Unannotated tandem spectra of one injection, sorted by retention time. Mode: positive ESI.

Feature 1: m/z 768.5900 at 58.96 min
[[184.031,29] [495.473,6] [523.529,5] [627.602,100] [709.566,36] [725.577,6]]

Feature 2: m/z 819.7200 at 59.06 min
[[184.026,100] [184.993,25] [185.996,6] [463.256,6] [800.788,8] [801.769,10]]

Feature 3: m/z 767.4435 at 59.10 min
[[183.998,72] [184.955,7] [339.957,14] [375.380,37] [393.383,100] [495.460,7] [496.435,5] [620.767,5] [625.608,9] [626.576,47] [627.626,7] [642.715,8] [643.653,4] [707.544,49] [708.550,25] [711.618,7] [723.541,8] [724.535,5] [748.799,6] [749.838,16] [750.501,24]]

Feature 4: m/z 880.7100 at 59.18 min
[[184.004,100] [184.930,5] [579.565,26] [597.587,5] [607.613,15] [621.647,10] [739.740,31] [793.538,13] [798.747,8] [821.751,17] [862.313,5] [862.933,8] [863.689,6]]

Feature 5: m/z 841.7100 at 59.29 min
[[146.982,49] [184.073,85] [635.652,7] [636.659,6] [656.630,15] [657.634,100] [658.638,68] [781.627,32] [782.630,28]]

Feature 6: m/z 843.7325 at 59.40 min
[[184.005,100] [459.255,8] [505.226,18] [658.730,5] [702.671,14] [782.673,5] [783.681,26] [784.665,14] [785.669,7] [825.753,21] [826.671,5]]

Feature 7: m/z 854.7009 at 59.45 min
[[184.029,52] [713.716,100] [794.627,10] [795.654,11] [796.689,9]]

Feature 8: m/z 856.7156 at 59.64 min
[[184.036,100] [185.044,5] [573.483,6] [601.509,6] [715.710,18] [769.541,9] [770.600,5] [791.691,4] [796.674,24] [797.677,29] [798.701,5] [838.790,18]]

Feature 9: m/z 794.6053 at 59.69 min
[[183.992,100] [264.252,7] [495.439,8] [509.571,5] [521.461,21] [523.491,51] [535.574,12] [537.634,8] [549.618,20] [551.595,9] [611.601,5] [614.671,17] [653.564,64] [669.718,6] [670.702,5] [735.563,56] [776.707,8] [777.725,8]]

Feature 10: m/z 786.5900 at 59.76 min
[[184.034,87] [339.282,6] [364.333,6] [392.306,100] [395.370,37] [420.336,13] [448.376,30] [474.389,8] [768.716,21]]

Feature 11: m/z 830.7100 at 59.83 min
[[184.007,100] [184.962,11] [573.456,5] [668.734,21] [689.710,10] [771.624,9] [811.771,7] [812.777,15]]

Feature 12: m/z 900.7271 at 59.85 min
[[534.486,6] [553.626,17] [579.519,16] [601.516,40] [603.635,16] [625.603,73] [627.519,31] [753.593,4] [759.718,6] [841.693,55] [857.738,6] [865.907,9] [882.985,8] [883.800,100]]

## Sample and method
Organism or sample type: Homo sapiens
Mass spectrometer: LTQ Orbitrap Velos
Preparation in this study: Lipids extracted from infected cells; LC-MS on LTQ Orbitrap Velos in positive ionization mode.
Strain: 2B4
Time: 12 h post-infection
Treatment: mock infection
Material: cells
Dose: MOI 5
Method: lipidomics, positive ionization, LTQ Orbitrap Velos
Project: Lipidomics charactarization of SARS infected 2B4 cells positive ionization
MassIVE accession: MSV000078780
